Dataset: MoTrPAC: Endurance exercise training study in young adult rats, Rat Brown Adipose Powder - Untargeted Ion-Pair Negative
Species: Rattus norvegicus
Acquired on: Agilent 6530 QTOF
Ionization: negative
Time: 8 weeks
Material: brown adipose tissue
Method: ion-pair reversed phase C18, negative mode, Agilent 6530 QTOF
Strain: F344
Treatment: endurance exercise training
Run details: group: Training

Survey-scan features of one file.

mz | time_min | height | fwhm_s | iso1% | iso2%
329.017 | 6.49 | 1.1e4 | 10 | 13 | -
204.965 | 6.49 | 9.4e3 | 11 | - | -
411.019 | 6.49 | 6.6e3 | 9 | 13 | -
146.983 | 6.49 | 6.5e3 | 8 | - | -
336.964 | 6.49 | 4.7e3 | 7 | - | -
335.033 | 6.49 | 3.4e3 | 11 | - | -
450.975 | 6.49 | 3.1e3 | 11 | - | -
535.008 | 6.49 | 3.1e3 | 13 | - | -
446.991 | 6.49 | 2.9e3 | 11 | - | -
396.985 | 6.49 | 2.9e3 | 3 | - | -
444.960 | 6.49 | 2.9e3 | 13 | - | -
342.980 | 6.49 | 2.8e3 | 7 | - | -
354.935 | 6.49 | 2.7e3 | 7 | - | -
401.015 | 6.49 | 2.7e3 | 5 | - | -
364.990 | 6.49 | 2.5e3 | 6 | - | -
476.999 | 6.49 | 2.3e3 | 5 | - | -
368.972 | 6.50 | 4.8e3 | 10 | - | -
483.017 | 6.50 | 3.2e3 | 8 | - | -
493.021 | 6.50 | 2.8e3 | 12 | - | -
417.033 | 6.50 | 2.8e3 | 12 | - | -
180.920 | 6.50 | 2.4e3 | 8 | - | -
287.052 | 6.52 | 7.0e3 | 6 | - | -
111.020 | 6.52 | 6.5e3 | 6 | - | -
286.969 | 6.52 | 6.1e3 | 9 | - | -
453.009 | 6.52 | 4.7e3 | 10 | - | -
306.952 | 6.52 | 4.7e3 | 10 | - | -
312.969 | 6.52 | 4.0e3 | 9 | - | -
264.903 | 6.52 | 2.9e3 | 8 | - | -
288.963 | 6.52 | 2.9e3 | 12 | - | -
341.023 | 6.53 | 8.7e3 | 9 | - | -
236.972 | 6.53 | 8.3e3 | 21 | - | -
348.970 | 6.53 | 4.2e3 | 6 | - | -
318.975 | 6.53 | 4.1e3 | 17 | - | -
376.921 | 6.53 | 2.9e3 | 15 | - | -
470.957 | 6.53 | 2.9e3 | 14 | - | -
310.202 | 6.53 | 2.5e3 | 19 | - | -
229.012 | 6.55 | 1.1e4 | 8 | - | -
498.985 | 6.55 | 6.1e3 | 14 | - | -
474.968 | 6.55 | 3.8e3 | 15 | - | -
328.939 | 6.55 | 2.7e3 | 8 | - | -
446.955 | 6.55 | 2.6e3 | 10 | - | -
276.941 | 6.57 | 1.1e4 | 13 | - | -
311.015 | 6.57 | 6.3e3 | 8 | - | -
374.992 | 6.57 | 5.9e3 | 16 | 24 | -
505.000 | 6.57 | 5.8e3 | 13 | - | -
388.957 | 6.57 | 5.5e3 | 10 | - | -
440.957 | 6.57 | 4.6e3 | 10 | - | -
176.988 | 6.57 | 4.1e3 | 13 | - | -
236.948 | 6.57 | 3.7e3 | 7 | - | -
401.043 | 6.57 | 3.3e3 | 6 | - | -
326.984 | 6.57 | 3.2e3 | 13 | - | -
422.999 | 6.58 | 1.1e4 | 14 | 19 | -
340.996 | 6.58 | 9.9e3 | 14 | - | -
358.946 | 6.58 | 9.4e3 | 12 | - | -
316.979 | 6.58 | 9.0e3 | 18 | - | -
282.958 | 6.58 | 6.4e3 | 13 | - | -
387.024 | 6.58 | 5.8e3 | 13 | - | -
416.982 | 6.58 | 5.5e3 | 8 | - | -
408.990 | 6.58 | 5.2e3 | 9 | - | -
480.985 | 6.58 | 4.8e3 | 15 | - | -
434.949 | 6.58 | 4.1e3 | 12 | - | -
223.020 | 6.58 | 3.5e3 | 15 | - | -
238.971 | 6.58 | 3.0e3 | 5 | - | -
458.924 | 6.58 | 2.6e3 | 14 | - | -
252.897 | 6.58 | 2.3e3 | 9 | - | -
398.982 | 6.60 | 8.9e3 | 15 | - | -
416.978 | 6.60 | 5.1e3 | 13 | - | -
287.024 | 6.60 | 4.9e3 | 6 | - | -
200.955 | 6.60 | 4.8e3 | 11 | - | -
363.013 | 6.60 | 4.5e3 | 6 | - | -
516.956 | 6.60 | 4.2e3 | 13 | - | -
323.002 | 6.60 | 4.1e3 | 6 | - | -
555.083 | 6.60 | 3.9e3 | 6 | - | -
482.977 | 6.60 | 3.7e3 | 7 | - | -
194.941 | 6.60 | 3.5e3 | 9 | - | -
377.055 | 6.60 | 3.5e3 | 7 | - | -
346.056 | 6.60 | 3.4e3 | 14 | - | -
334.978 | 6.60 | 3.4e3 | 15 | - | -
442.962 | 6.60 | 3.1e3 | 9 | - | -
404.963 | 6.60 | 3.0e3 | 5 | - | -
418.969 | 6.60 | 2.9e3 | 16 | - | -
445.007 | 6.60 | 2.8e3 | 12 | - | -
242.964 | 6.60 | 2.8e3 | 8 | - | -
436.945 | 6.60 | 2.7e3 | 16 | - | -
394.960 | 6.60 | 2.4e3 | 13 | - | -
302.055 | 6.60 | 2.3e3 | 11 | - | -
385.001 | 6.62 | 8.0e3 | 7 | - | -
463.014 | 6.62 | 5.7e3 | 8 | - | -
364.966 | 6.62 | 5.4e3 | 9 | - | -
100.934 | 6.62 | 4.8e3 | 15 | - | -
531.090 | 6.62 | 4.6e3 | 7 | - | -
400.977 | 6.62 | 4.3e3 | 13 | - | -
277.181 | 6.62 | 2.6e3 | 23 | - | -
587.003 | 6.62 | 2.6e3 | 9 | - | -
556.969 | 6.62 | 2.6e3 | 9 | - | -
577.064 | 6.62 | 2.5e3 | 4 | - | -
283.069 | 6.63 | 8.5e3 | 5 | - | -
305.023 | 6.63 | 6.6e3 | 15 | - | -
525.077 | 6.63 | 6.6e3 | 8 | - | -
346.296 | 6.63 | 6.0e3 | 18 | 30 | -
378.979 | 6.63 | 3.0e3 | 15 | - | -
264.041 | 6.63 | 2.9e3 | 7 | - | -
547.055 | 6.63 | 2.5e3 | 4 | - | -
114.934 | 6.63 | 2.5e3 | 13 | - | -
216.854 | 6.63 | 2.4e3 | 15 | - | -
323.041 | 6.65 | 9.7e3 | 7 | - | -
132.924 | 6.65 | 7.0e3 | 16 | - | -
381.035 | 6.65 | 6.5e3 | 7 | - | -
1062.019 | 6.65 | 6.4e3 | 5 | - | -
491.111 | 6.65 | 5.5e3 | 5 | - | -
983.000 | 6.65 | 5.3e3 | 6 | - | -
399.026 | 6.65 | 5.2e3 | 7 | - | -
301.056 | 6.65 | 5.0e3 | 5 | - | -
966.003 | 6.65 | 4.9e3 | 7 | - | -
449.091 | 6.65 | 4.6e3 | 5 | - | -
136.892 | 6.65 | 3.8e3 | 7 | - | -
515.104 | 6.65 | 3.5e3 | 5 | - | -
405.042 | 6.65 | 3.5e3 | 5 | - | -
456.997 | 6.65 | 3.3e3 | 16 | - | -
527.073 | 6.65 | 3.2e3 | 4 | - | -
493.109 | 6.65 | 2.7e3 | 4 | - | -
391.079 | 6.65 | 2.7e3 | 7 | - | -
319.042 | 6.65 | 2.6e3 | 13 | - | -
1010.023 | 6.65 | 2.6e3 | 6 | - | -
191.020 | 6.65 | 2.6e3 | 14 | - | -
611.065 | 6.65 | 2.5e3 | 4 | - | -
419.031 | 6.65 | 2.5e3 | 4 | - | -
549.113 | 6.65 | 2.4e3 | 4 | - | -
429.155 | 6.67 | 1.1e4 | 5 | 29 | 81
367.089 | 6.67 | 7.1e3 | 6 | - | -
379.044 | 6.67 | 6.6e3 | 8 | - | -
99.926 | 6.67 | 6.6e3 | 15 | - | -
307.068 | 6.67 | 5.8e3 | 6 | - | -
263.037 | 6.67 | 5.6e3 | 7 | - | -
92.928 | 6.67 | 5.6e3 | 8 | - | -
117.929 | 6.67 | 5.5e3 | 15 | - | -
407.173 | 6.67 | 5.1e3 | 5 | - | -
115.921 | 6.67 | 5.0e3 | 15 | - | -
1017.973 | 6.67 | 5.0e3 | 6 | - | -
505.140 | 6.67 | 5.0e3 | 5 | 38 | 62
116.051 | 6.67 | 4.8e3 | 5 | - | -
225.064 | 6.67 | 4.8e3 | 6 | - | -
315.097 | 6.67 | 4.6e3 | 5 | - | -
421.012 | 6.67 | 4.5e3 | 6 | - | -
94.926 | 6.67 | 4.5e3 | 7 | - | -
369.013 | 6.67 | 4.4e3 | 4 | - | -
461.047 | 6.67 | 4.3e3 | 9 | - | -
392.965 | 6.67 | 4.0e3 | 17 | - | -
587.143 | 6.67 | 4.0e3 | 5 | - | -
383.048 | 6.67 | 3.7e3 | 6 | - | -
511.157 | 6.67 | 3.6e3 | 4 | - | -
503.010 | 6.67 | 3.5e3 | 5 | - | -
483.028 | 6.67 | 3.4e3 | 5 | - | -
409.169 | 6.67 | 3.4e3 | 5 | - | -
353.039 | 6.67 | 3.3e3 | 6 | - | -
131.945 | 6.67 | 3.3e3 | 9 | - | -
543.049 | 6.67 | 3.1e3 | 6 | - | -
390.994 | 6.67 | 3.1e3 | 4 | - | -
325.035 | 6.67 | 3.0e3 | 4 | - | -
321.015 | 6.67 | 2.9e3 | 7 | - | -
589.137 | 6.67 | 2.9e3 | 5 | - | -
427.027 | 6.67 | 2.6e3 | 8 | - | -
369.082 | 6.67 | 2.5e3 | 5 | - | -
520.994 | 6.67 | 2.4e3 | 13 | - | -
485.090 | 6.67 | 2.4e3 | 5 | - | -
643.050 | 6.67 | 2.4e3 | 5 | - | -
329.112 | 6.68 | 4.9e3 | 4 | - | -
382.991 | 6.68 | 3.0e3 | 7 | - | -
487.098 | 6.68 | 3.0e3 | 6 | - | -
128.036 | 6.68 | 3.0e3 | 4 | - | -
368.153 | 6.68 | 2.8e3 | 15 | - | -
178.973 | 6.68 | 2.5e3 | 12 | - | -
511.022 | 6.68 | 2.5e3 | 11 | - | -
464.983 | 6.68 | 2.4e3 | 12 | - | -
103.041 | 6.70 | 5.6e3 | 5 | - | -
438.996 | 6.70 | 4.7e3 | 6 | - | -
401.022 | 6.70 | 4.2e3 | 16 | - | -
185.043 | 6.70 | 4.0e3 | 7 | - | -
319.021 | 6.70 | 3.0e3 | 9 | - | -
459.040 | 6.70 | 2.6e3 | 7 | - | -
468.988 | 6.70 | 2.5e3 | 10 | - | -
397.079 | 6.72 | 1.0e4 | 4 | - | -
335.013 | 6.72 | 9.8e3 | 10 | - | -
290.965 | 6.72 | 9.4e3 | 11 | - | -
432.983 | 6.72 | 9.1e3 | 5 | - | -
421.068 | 6.72 | 8.2e3 | 3 | - | -
356.995 | 6.72 | 7.9e3 | 4 | - | -
422.959 | 6.72 | 4.8e3 | 5 | - | -
283.020 | 6.72 | 4.6e3 | 4 | - | -
514.986 | 6.72 | 4.5e3 | 5 | - | -
390.931 | 6.72 | 4.2e3 | 5 | - | -
399.073 | 6.72 | 4.1e3 | 4 | - | -
310.924 | 6.72 | 3.9e3 | 10 | - | -
495.046 | 6.72 | 3.7e3 | 7 | - | -
591.071 | 6.72 | 3.7e3 | 5 | - | -
490.968 | 6.72 | 3.1e3 | 8 | - | -
324.939 | 6.72 | 2.9e3 | 9 | - | -
228.965 | 6.72 | 2.8e3 | 4 | - | -
392.927 | 6.72 | 2.6e3 | 5 | - | -
312.948 | 6.72 | 2.5e3 | 6 | - | -
580.981 | 6.73 | 6.3e3 | 9 | - | -
408.967 | 6.73 | 6.2e3 | 11 | - | -
850.970 | 6.73 | 4.8e3 | 8 | - | -
672.941 | 6.73 | 4.7e3 | 8 | - | -
946.988 | 6.73 | 4.3e3 | 8 | - | -
437.056 | 6.73 | 4.0e3 | 6 | - | -
1044.964 | 6.73 | 3.9e3 | 7 | - | -
866.939 | 6.73 | 3.7e3 | 11 | - | -
294.936 | 6.73 | 3.3e3 | 7 | - | -
625.030 | 6.73 | 3.1e3 | 6 | - | -
962.957 | 6.73 | 3.0e3 | 7 | - | -
872.953 | 6.73 | 2.8e3 | 8 | - | -
496.917 | 6.73 | 2.5e3 | 5 | - | -
754.955 | 6.73 | 2.4e3 | 5 | - | -
431.036 | 6.75 | 9.2e3 | 6 | - | -
656.973 | 6.75 | 8.7e3 | 8 | - | -
574.964 | 6.75 | 8.5e3 | 9 | 17 | -
752.994 | 6.75 | 8.0e3 | 8 | 19 | -
940.973 | 6.75 | 8.0e3 | 8 | 24 | -
592.937 | 6.75 | 6.5e3 | 7 | - | -
844.954 | 6.75 | 5.2e3 | 7 | - | -
478.946 | 6.75 | 4.9e3 | 7 | - | -
650.959 | 6.75 | 4.5e3 | 10 | - | -
447.004 | 6.75 | 4.4e3 | 7 | - | -
1134.969 | 6.75 | 4.0e3 | 7 | - | -
458.962 | 6.75 | 3.4e3 | 5 | - | -
1112.987 | 6.77 | 1.2e4 | 7 | 28 | -
634.992 | 6.77 | 1.2e4 | 7 | - | -
1075.037 | 6.77 | 9.6e3 | 5 | 22 | -
1069.022 | 6.77 | 9.3e3 | 5 | - | -
828.989 | 6.77 | 8.8e3 | 7 | 22 | -
742.968 | 6.77 | 7.2e3 | 5 | - | -
250.973 | 6.77 | 6.9e3 | 5 | - | -
400.937 | 6.77 | 6.7e3 | 7 | - | -
1022.983 | 6.77 | 6.5e3 | 7 | 31 | 28
420.923 | 6.77 | 6.4e3 | 7 | - | -
470.901 | 6.77 | 6.3e3 | 6 | - | -
1016.968 | 6.77 | 6.3e3 | 6 | - | -
936.964 | 6.77 | 5.6e3 | 6 | - | -
1108.976 | 6.77 | 5.5e3 | 5 | - | -
914.980 | 6.77 | 5.5e3 | 4 | - | -
1130.958 | 6.77 | 4.7e3 | 5 | 37 | 61
1119.001 | 6.77 | 4.7e3 | 7 | 33 | -
764.951 | 6.77 | 4.5e3 | 7 | - | -
822.971 | 6.77 | 4.5e3 | 5 | - | -
666.058 | 6.77 | 4.4e3 | 5 | - | -
468.900 | 6.77 | 4.3e3 | 5 | - | -
1188.979 | 6.77 | 4.1e3 | 5 | - | -
1194.996 | 6.77 | 4.0e3 | 6 | - | -
1110.977 | 6.77 | 4.0e3 | 5 | - | -
570.282 | 6.77 | 3.9e3 | 7 | - | -
1001.001 | 6.77 | 3.6e3 | 7 | - | -
994.985 | 6.77 | 3.3e3 | 4 | - | -
472.904 | 6.77 | 3.0e3 | 4 | - | -
938.961 | 6.77 | 2.9e3 | 6 | - | -
306.892 | 6.77 | 2.9e3 | 7 | - | -
958.950 | 6.77 | 2.9e3 | 7 | - | -
1034.944 | 6.77 | 2.6e3 | 4 | - | -
534.188 | 6.77 | 2.6e3 | 6 | - | -
567.952 | 6.77 | 2.6e3 | 5 | - | -
469.902 | 6.77 | 2.5e3 | 5 | - | -
766.950 | 6.77 | 2.3e3 | 7 | - | -
178.884 | 6.78 | 8.1e3 | 9 | - | -
380.977 | 6.78 | 6.6e3 | 9 | - | -
341.005 | 6.78 | 5.1e3 | 6 | - | -
768.959 | 6.78 | 4.0e3 | 7 | - | -
467.901 | 6.78 | 3.9e3 | 5 | - | -
226.926 | 6.78 | 3.7e3 | 9 | - | -
296.886 | 6.78 | 3.2e3 | 6 | - | -
272.948 | 6.78 | 3.1e3 | 4 | - | -
298.886 | 6.78 | 2.9e3 | 8 | - | -
594.933 | 6.78 | 2.7e3 | 7 | - | -
460.956 | 6.78 | 2.6e3 | 8 | - | -
1128.957 | 6.78 | 2.5e3 | 6 | - | -
301.051 | 6.80 | 3.5e3 | 7 | - | -
268.938 | 6.80 | 3.0e3 | 9 | - | -
502.989 | 6.82 | 7.7e3 | 6 | - | -
524.970 | 6.82 | 5.9e3 | 6 | - | -
679.009 | 6.82 | 5.1e3 | 5 | - | -
395.005 | 6.83 | 9.2e3 | 5 | - | -
506.997 | 6.83 | 8.7e3 | 4 | - | -
435.021 | 6.83 | 7.7e3 | 5 | - | -
457.003 | 6.83 | 7.2e3 | 4 | - | -
611.044 | 6.83 | 6.3e3 | 6 | - | -
313.004 | 6.83 | 5.5e3 | 4 | - | -
477.010 | 6.83 | 5.2e3 | 5 | - | -
513.014 | 6.83 | 5.1e3 | 5 | - | -
265.003 | 6.83 | 4.1e3 | 4 | - | -
499.051 | 6.83 | 4.1e3 | 4 | - | -
494.044 | 6.83 | 3.5e3 | 9 | - | -
528.979 | 6.83 | 3.2e3 | 7 | - | -
700.991 | 6.83 | 2.7e3 | 4 | - | -
455.025 | 6.83 | 2.6e3 | 5 | - | -
1024.036 | 6.83 | 2.4e3 | 6 | - | -
218.981 | 6.85 | 1.0e4 | 4 | - | -
305.055 | 6.85 | 1.0e4 | 4 | - | -
185.044 | 6.85 | 7.3e3 | 6 | - | -
445.049 | 6.85 | 6.5e3 | 4 | - | -
543.078 | 6.85 | 6.3e3 | 3 | - | -
318.077 | 6.85 | 4.6e3 | 3 | - | -
561.048 | 6.85 | 3.6e3 | 4 | - | -
416.993 | 6.85 | 3.3e3 | 5 | - | -
434.958 | 6.85 | 2.4e3 | 6 | - | -
1061.081 | 6.87 | 3.4e3 | 8 | - | -
1057.073 | 6.87 | 2.6e3 | 7 | - | -
498.020 | 6.90 | 6.3e3 | 4 | - | -
735.001 | 6.92 | 4.0e3 | 4 | - | -
1039.112 | 6.92 | 3.6e3 | 5 | - | -
566.061 | 6.92 | 2.6e3 | 7 | - | -
498.061 | 6.93 | 8.8e3 | 8 | - | -
520.052 | 6.93 | 4.1e3 | 7 | - | -
735.052 | 6.93 | 2.7e3 | 6 | - | -
440.051 | 6.98 | 1.1e4 | 4 | - | -
288.119 | 6.98 | 6.0e3 | 4 | - | -
514.045 | 6.98 | 3.5e3 | 4 | - | -
385.022 | 6.98 | 3.1e3 | 8 | - | -
467.976 | 6.98 | 3.0e3 | 6 | - | -
360.047 | 6.98 | 3.0e3 | 7 | - | -
472.060 | 6.98 | 2.6e3 | 5 | - | -
423.027 | 7.00 | 1.0e4 | 4 | - | -
78.959 | 7.00 | 9.3e3 | 13 | - | -
253.009 | 7.00 | 7.1e3 | 11 | - | -
290.960 | 7.00 | 6.9e3 | 8 | - | -
268.975 | 7.00 | 4.4e3 | 13 | - | -
110.986 | 7.00 | 4.1e3 | 8 | - | -
368.153 | 7.00 | 3.6e3 | 11 | - | -
310.925 | 7.00 | 2.9e3 | 10 | - | -
304.981 | 7.00 | 2.8e3 | 5 | - | -
446.097 | 7.02 | 5.6e3 | 6 | - | -
255.984 | 7.02 | 4.5e3 | 13 | - | -
296.973 | 7.02 | 4.3e3 | 9 | - | -
308.930 | 7.02 | 3.0e3 | 9 | - | -
192.988 | 7.02 | 3.0e3 | 8 | - | -
356.993 | 7.03 | 5.3e3 | 11 | - | -
454.961 | 7.03 | 3.6e3 | 9 | - | -
335.011 | 7.03 | 3.3e3 | 11 | - | -
352.944 | 7.03 | 2.5e3 | 13 | - | -
399.981 | 7.03 | 2.4e3 | 12 | - | -
536.955 | 7.03 | 2.4e3 | 5 | - | -
432.980 | 7.05 | 5.6e3 | 13 | - | -
350.108 | 7.05 | 4.3e3 | 7 | - | -
117.929 | 7.05 | 3.9e3 | 13 | - | -
1037.931 | 7.05 | 2.6e3 | 15 | - | -
296.903 | 7.05 | 2.6e3 | 12 | - | -
334.933 | 7.05 | 2.5e3 | 6 | - | -
350.978 | 7.07 | 9.6e3 | 13 | - | -
100.934 | 7.07 | 6.1e3 | 13 | - | -
176.988 | 7.07 | 5.4e3 | 15 | - | -
372.960 | 7.07 | 5.4e3 | 11 | - | -
456.995 | 7.07 | 4.9e3 | 10 | - | -
334.977 | 7.07 | 4.9e3 | 13 | - | -
522.966 | 7.07 | 4.8e3 | 10 | - | -
390.933 | 7.07 | 4.3e3 | 11 | - | -
556.970 | 7.07 | 4.3e3 | 11 | - | -
134.895 | 7.07 | 3.5e3 | 11 | - | -
472.935 | 7.07 | 3.1e3 | 8 | - | -
116.972 | 7.07 | 2.8e3 | 7 | - | -
237.950 | 7.07 | 2.6e3 | 9 | - | -
346.056 | 7.07 | 2.6e3 | 61 | - | -
480.985 | 7.08 | 8.7e3 | 12 | - | -
274.991 | 7.08 | 6.2e3 | 13 | - | -
99.926 | 7.08 | 5.0e3 | 13 | - | -
229.012 | 7.08 | 5.0e3 | 14 | - | -
540.968 | 7.08 | 3.5e3 | 7 | - | -
311.014 | 7.08 | 3.1e3 | 9 | - | -
611.145 | 7.08 | 3.0e3 | 16 | - | -
394.960 | 7.08 | 3.0e3 | 22 | - | -
305.023 | 7.10 | 1.1e4 | 12 | - | -
132.924 | 7.10 | 1.1e4 | 13 | - | -
96.970 | 7.10 | 7.8e3 | 20 | - | -
358.948 | 7.10 | 7.5e3 | 11 | - | -
143.992 | 7.10 | 6.8e3 | 10 | - | -
282.958 | 7.10 | 6.8e3 | 12 | - | -
258.990 | 7.10 | 3.3e3 | 9 | - | -
408.981 | 7.10 | 3.3e3 | 7 | - | -
546.988 | 7.10 | 2.7e3 | 7 | - | -
319.953 | 7.10 | 2.7e3 | 10 | - | -
524.967 | 7.10 | 2.5e3 | 9 | - | -
185.043 | 7.10 | 2.4e3 | 8 | - | -
398.982 | 7.12 | 1.2e4 | 12 | - | -
387.026 | 7.12 | 9.9e3 | 11 | 15 | -
498.983 | 7.12 | 8.5e3 | 12 | 25 | -
276.941 | 7.12 | 8.1e3 | 15 | - | -
219.978 | 7.12 | 6.9e3 | 11 | - | -
516.955 | 7.12 | 6.2e3 | 11 | - | -
580.985 | 7.12 | 6.0e3 | 9 | - | -
115.921 | 7.12 | 5.8e3 | 13 | - | -
347.012 | 7.12 | 5.2e3 | 11 | - | -
434.951 | 7.12 | 4.9e3 | 15 | - | -
482.983 | 7.12 | 4.8e3 | 13 | - | -
438.989 | 7.12 | 3.9e3 | 9 | - | -
425.973 | 7.12 | 3.2e3 | 9 | - | -
364.961 | 7.12 | 3.1e3 | 10 | - | -
576.931 | 7.12 | 2.8e3 | 7 | - | -
604.970 | 7.12 | 2.6e3 | 8 | - | -
446.963 | 7.12 | 2.5e3 | 10 | - | -
194.938 | 7.12 | 2.5e3 | 14 | - | -
463.011 | 7.13 | 1.0e4 | 11 | 21 | -
440.966 | 7.13 | 7.2e3 | 12 | - | -
119.947 | 7.13 | 6.3e3 | 13 | - | -
